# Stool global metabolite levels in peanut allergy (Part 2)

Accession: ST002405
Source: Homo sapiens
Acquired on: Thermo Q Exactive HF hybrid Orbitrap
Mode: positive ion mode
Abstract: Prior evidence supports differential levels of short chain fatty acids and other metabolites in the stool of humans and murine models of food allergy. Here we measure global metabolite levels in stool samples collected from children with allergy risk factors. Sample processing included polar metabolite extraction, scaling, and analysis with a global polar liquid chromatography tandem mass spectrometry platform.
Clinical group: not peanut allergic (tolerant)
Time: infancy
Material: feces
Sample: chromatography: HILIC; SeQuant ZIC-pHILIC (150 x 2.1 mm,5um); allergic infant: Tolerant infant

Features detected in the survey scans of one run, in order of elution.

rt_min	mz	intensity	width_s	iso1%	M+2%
11.91	77.945	1.1e5	21	-	-
11.91	184.488	1.0e5	17	-	-
11.91	70.698	1.0e5	18	-	-
11.91	77.773	9.3e4	16	-	-
11.91	161.056	8.9e4	16	-	-
11.91	96.081	8.7e4	19	-	-
11.91	86.365	8.6e4	21	-	-
11.91	77.818	8.3e4	19	-	-
11.94	87.030	4.1e5	9	-	-
11.94	104.032	4.1e5	17	-	-
11.94	142.087	3.3e5	9	-	-
11.94	86.046	3.3e5	11	-	-
11.94	107.885	1.1e5	10	-	-
11.94	77.947	9.5e4	20	-	-
11.94	96.230	8.6e4	15	-	-
11.94	96.229	8.2e4	21	-	-
11.96	117.783	4.6e5	19	20	-
11.96	118.391	4.1e5	22	-	-
11.96	284.096	3.7e5	8	-	-
11.96	77.819	9.1e4	10	-	-
11.96	77.762	8.9e4	19	-	-
11.96	77.796	8.6e4	7	-	-
11.96	86.368	8.6e4	21	-	-
11.98	114.092	5.8e5	10	-	-
11.98	117.806	3.8e5	19	-	-
11.98	118.368	3.2e5	15	-	-
11.98	221.148	2.5e5	12	-	-
11.98	116.071	2.2e5	8	-	-
11.98	236.183	2.0e5	8	-	-
11.98	96.233	9.6e4	18	-	-
11.98	202.228	9.1e4	13	-	-
11.98	86.369	8.8e4	12	-	-
11.98	70.700	8.7e4	25	-	-
12.00	100.094	3.8e5	12	-	-
12.00	272.170	8.9e4	14	-	-
12.02	333.188	1.6e5	6	-	-
12.02	77.949	1.5e5	8	-	-
12.02	166.087	1.5e5	21	-	-
12.02	70.702	9.2e4	13	-	-
12.05	329.172	4.8e5	22	-	-
12.05	284.099	2.7e5	12	-	-
12.05	139.056	2.3e5	8	-	-
12.05	163.133	2.2e5	9	-	-
12.05	118.136	2.0e5	12	-	-
12.05	97.992	1.8e5	28	-	-
12.05	354.284	1.8e5	8	-	-
12.07	118.040	4.9e5	7	-	-
12.07	267.125	3.3e5	14	-	-
12.07	156.077	3.2e5	6	-	-
12.07	144.982	2.9e5	12	-	-
12.07	221.151	2.3e5	12	-	-
12.07	101.042	2.3e5	13	-	-
12.07	100.059	1.8e5	12	-	-
12.07	171.113	1.5e5	6	-	-
12.07	107.883	1.4e5	23	-	-
12.09	212.177	1.6e5	5	-	-
12.09	74.097	1.6e5	17	-	-
12.09	213.098	1.5e5	37	-	-
12.09	164.092	1.5e5	9	-	-
12.09	118.008	1.4e5	7	-	-
12.11	329.176	3.9e5	19	-	-
12.11	219.098	2.7e5	21	-	-
12.11	163.133	1.6e5	14	-	-
12.11	216.062	1.6e5	13	-	-
12.11	146.980	1.4e5	14	-	-
12.11	248.112	1.3e5	10	-	-
12.11	212.175	1.1e5	32	-	-
12.11	148.097	1.1e5	8	-	-
12.11	102.128	9.1e4	5	-	-
12.13	152.129	1.6e5	8	-	-
12.13	87.030	1.2e5	6	-	-
12.15	150.014	2.9e5	12	-	-
12.15	230.124	8.4e4	12	-	-
12.17	365.107	6.0e5	27	-	-
12.17	88.040	4.2e5	11	-	-
12.17	219.096	3.0e5	11	-	-
12.17	146.081	1.7e5	8	-	-
12.17	79.044	1.5e5	11	-	-
12.17	263.072	1.5e5	16	-	-
12.17	315.160	1.2e5	17	-	-
12.20	276.168	1.9e5	14	-	-
12.20	205.118	9.4e4	13	-	-
12.22	104.052	2.1e5	5	-	-
12.22	146.165	8.3e4	12	-	-
12.24	104.091	4.3e5	8	-	-
12.24	300.339	2.6e5	10	-	-
12.24	281.141	1.9e5	9	-	-
12.24	152.129	1.1e5	10	-	-
12.26	249.109	3.1e5	16	-	-
12.26	276.165	1.7e5	16	-	-
12.26	176.061	9.4e4	16	-	-
12.26	165.087	9.4e4	16	-	-
12.28	190.070	8.6e4	14	-	-
12.31	249.107	2.3e5	17	-	-
12.31	113.071	1.8e5	10	-	-
12.33	118.109	4.2e5	5	-	-
12.33	146.981	1.8e5	12	-	-
12.33	101.080	1.4e5	8	-	-
12.33	699.328	1.1e5	13	64	-
12.33	167.989	1.0e5	9	-	-
12.33	163.050	9.1e4	4	-	-
12.37	164.092	2.8e5	28	-	-
12.37	146.082	1.7e5	12	-	-
12.37	197.056	1.7e5	12	-	-
12.37	190.072	1.0e5	14	-	-
12.37	272.173	9.3e4	32	-	-
12.40	118.110	3.5e5	7	-	-
12.40	248.161	2.4e5	15	7	-
12.42	248.159	3.3e5	14	5	-
12.42	246.115	1.6e5	16	10	-
12.42	368.122	1.5e5	21	23	-
12.42	362.164	1.0e5	16	-	-
12.42	169.097	8.8e4	42	-	-
12.42	272.634	8.7e4	12	-	-
12.42	362.168	8.4e4	20	-	-
12.44	152.129	2.0e5	12	-	-
12.49	173.165	3.7e5	37	-	-
12.49	94.029	3.5e5	20	-	-
12.49	140.035	2.4e5	16	-	-
12.49	118.109	1.6e5	15	-	-
12.49	160.097	1.4e5	12	-	-
12.49	135.056	1.2e5	7	-	-
12.49	247.158	9.7e4	12	-	-
12.49	107.061	9.4e4	14	-	-
12.51	183.087	3.0e5	15	-	-
12.51	191.067	2.0e5	13	-	-
12.51	288.027	1.6e5	19	-	-
12.51	180.045	1.6e5	16	-	-
12.51	288.030	1.4e5	18	-	-
12.51	146.082	1.4e5	10	-	-
12.51	104.090	1.3e5	9	-	-
12.51	148.097	1.1e5	9	-	-
12.51	245.075	9.7e4	12	-	-
12.51	150.059	8.7e4	17	-	-
12.51	102.064	8.4e4	4	-	-
12.56	167.990	3.5e5	10	-	-
12.56	276.120	2.0e5	13	17	-
12.56	177.107	8.5e4	5	-	-
12.58	168.068	3.0e5	13	-	-
12.58	213.099	2.4e5	37	-	-
12.58	112.040	1.2e5	15	-	-
12.58	135.056	9.1e4	10	-	-
12.60	170.165	4.1e5	44	7	-
12.60	276.118	2.3e5	14	15	-
12.60	97.992	2.3e5	25	-	-
12.60	152.129	2.0e5	9	-	-
12.60	146.981	1.9e5	16	-	-
12.60	245.168	1.6e5	29	-	-
12.60	214.091	1.4e5	34	-	-
12.60	205.081	1.0e5	21	-	-
12.60	219.153	9.3e4	18	-	-
12.60	130.087	8.5e4	29	-	-
12.62	245.170	1.7e5	28	-	-
12.62	127.069	8.7e4	12	-	-
12.64	167.991	1.8e5	7	-	-
12.64	166.087	1.3e5	38	-	-
12.66	315.154	4.6e5	14	-	-
12.68	315.156	4.7e5	15	10	-
12.70	128.954	3.0e5	12	-	-
12.70	146.981	2.3e5	5	-	-
12.70	98.061	1.8e5	15	-	-
12.70	146.082	1.1e5	8	-	-
12.70	167.988	8.6e4	8	-	-
12.73	303.179	1.3e5	10	-	-
12.73	205.083	1.2e5	19	-	-
12.73	173.069	9.4e4	8	-	-
12.75	234.076	3.0e5	24	-	-
12.75	88.076	2.5e5	32	-	-
12.75	74.061	2.3e5	43	-	-
12.75	163.133	2.1e5	44	-	-
12.75	168.070	1.5e5	7	-	-
12.75	165.089	1.2e5	27	-	-
12.77	303.176	9.9e4	17	-	-
12.84	275.170	2.6e5	13	8	-
12.86	275.172	2.5e5	16	8	-
12.86	366.107	1.4e5	43	-	-
12.86	164.092	9.2e4	12	-	-
12.88	360.149	4.3e5	31	12	-
12.94	408.163	1.6e5	18	17	-
12.96	408.168	1.2e5	19	22	-
12.98	146.118	1.3e5	6	-	-
13.03	244.166	2.4e5	8	-	-
13.05	360.151	4.7e5	37	-	-
13.05	289.161	1.6e5	15	10	9
13.05	357.121	1.0e5	26	-	-
13.09	171.113	3.9e5	140	-	-
13.09	289.163	1.8e5	13	9	-
13.11	275.088	2.3e5	10	8	-
13.11	214.091	1.5e5	40	-	-
13.11	207.150	1.3e5	8	-	-
13.13	234.145	5.4e5	9	4	-
13.13	218.150	1.7e5	14	-	-
13.13	278.123	1.1e5	32	18	-
13.13	165.089	9.4e4	39	-	-
13.16	156.077	4.9e5	91	3	-
13.16	278.126	1.3e5	24	15	-
13.16	105.070	9.9e4	7	-	-
13.16	261.157	9.1e4	13	-	-
13.29	88.076	1.5e5	107	-	-
13.29	178.018	8.8e4	12	-	-
